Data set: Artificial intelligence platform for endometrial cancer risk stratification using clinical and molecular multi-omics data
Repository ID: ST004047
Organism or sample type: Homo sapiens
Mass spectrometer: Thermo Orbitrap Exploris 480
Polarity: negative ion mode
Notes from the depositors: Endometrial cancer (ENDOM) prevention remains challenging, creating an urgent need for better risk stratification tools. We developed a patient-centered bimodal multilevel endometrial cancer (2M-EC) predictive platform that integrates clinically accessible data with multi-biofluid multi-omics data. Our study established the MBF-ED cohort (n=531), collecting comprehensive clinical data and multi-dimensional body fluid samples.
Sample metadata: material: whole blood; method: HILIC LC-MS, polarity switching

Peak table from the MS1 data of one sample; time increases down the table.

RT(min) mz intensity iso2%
4.96 116.035 7.3e6 -
4.96 74.025 5.6e6 -
4.96 339.056 4.4e5 -
4.97 541.266 2.4e6 8
4.98 142.051 7.7e5 -
4.98 219.078 5.4e5 -
4.99 256.060 1.3e6 35
5.00 151.007 3.4e6 6
5.00 122.072 5.6e5 -
5.02 211.059 1.3e6 -
5.02 627.375 1.1e6 9
5.02 144.067 8.8e5 -
5.02 181.037 5.1e5 -
5.03 367.105 1.5e6 -
5.03 378.242 1.5e6 -
5.03 241.145 1.0e6 -
5.03 151.026 8.7e5 -
5.03 366.109 4.2e5 -
5.04 130.051 9.2e5 -
5.04 230.047 5.5e5 -
5.04 150.040 4.4e5 -
5.06 294.113 1.1e6 -
5.06 156.053 6.5e5 -
5.06 163.061 6.2e5 -
5.07 589.233 1.5e6 9
5.07 376.226 1.1e6 -
5.07 156.991 6.3e5 -
5.07 173.093 6.1e5 -
5.07 610.360 4.5e5 -
5.08 211.001 5.9e5 -
5.09 154.062 3.2e6 -
5.09 96.020 3.1e6 -
5.09 137.036 6.5e5 -
5.10 165.006 6.0e6 -
5.10 141.017 5.2e6 -
5.10 229.145 9.9e5 -
5.10 489.271 4.3e5 -
5.12 608.049 7.2e5 11
5.13 215.104 4.7e5 -
5.14 122.000 6.8e5 -
5.14 271.155 6.1e5 -
5.14 201.088 4.9e5 -
5.15 592.075 7.2e5 -
5.16 253.108 3.3e6 -
5.16 227.129 8.2e5 -
5.17 134.895 5.5e6 -
5.17 75.009 2.0e6 -
5.17 136.892 1.6e6 -
5.17 282.006 8.7e5 -
5.17 819.873 8.0e5 -
5.17 135.895 6.6e5 -
5.17 299.968 4.7e5 -
5.17 126.905 4.6e5 -
5.17 197.808 4.4e5 -
5.17 297.980 4.3e5 -
5.18 855.850 7.6e6 34
5.18 1002.912 7.1e6 6
5.18 882.869 5.6e6 4
5.18 260.024 4.1e6 -
5.18 113.024 1.7e6 -
5.18 301.120 1.3e6 -
5.18 199.073 1.0e6 -
5.18 613.359 7.8e5 -
5.18 879.894 7.1e5 -
5.18 194.046 5.6e5 -
5.19 96.020 2.8e6 -
5.19 279.060 1.6e6 -
5.19 948.916 1.5e6 -
5.19 128.028 1.2e6 -
5.19 329.029 1.1e6 -
5.19 203.104 5.3e5 -
5.19 269.140 4.8e5 -
5.19 225.113 4.4e5 -
5.19 169.062 4.2e5 -
5.20 79.957 5.0e6 -
5.20 227.961 2.8e6 -
5.20 275.032 1.6e6 -
5.20 284.114 1.5e6 -
5.20 262.123 1.4e6 -
5.20 539.250 1.4e6 -
5.20 510.231 1.1e6 -
5.20 210.039 4.8e5 -
5.20 244.130 4.7e5 -
5.20 171.041 4.7e5 -
5.20 711.994 4.2e5 -
5.22 525.253 3.2e6 5
5.22 128.040 1.9e6 -
5.22 527.216 1.3e6 -
5.22 497.221 1.1e6 -
5.22 104.989 1.0e6 -
5.22 123.999 7.0e5 -
5.22 112.052 6.5e5 -
5.22 267.124 5.1e5 -
5.23 87.009 4.2e6 -
5.23 753.407 7.9e5 -
5.23 227.093 7.7e5 -
5.23 125.061 7.6e5 -
5.23 521.034 7.4e5 -
5.23 417.213 6.8e5 -
5.23 165.092 6.6e5 -
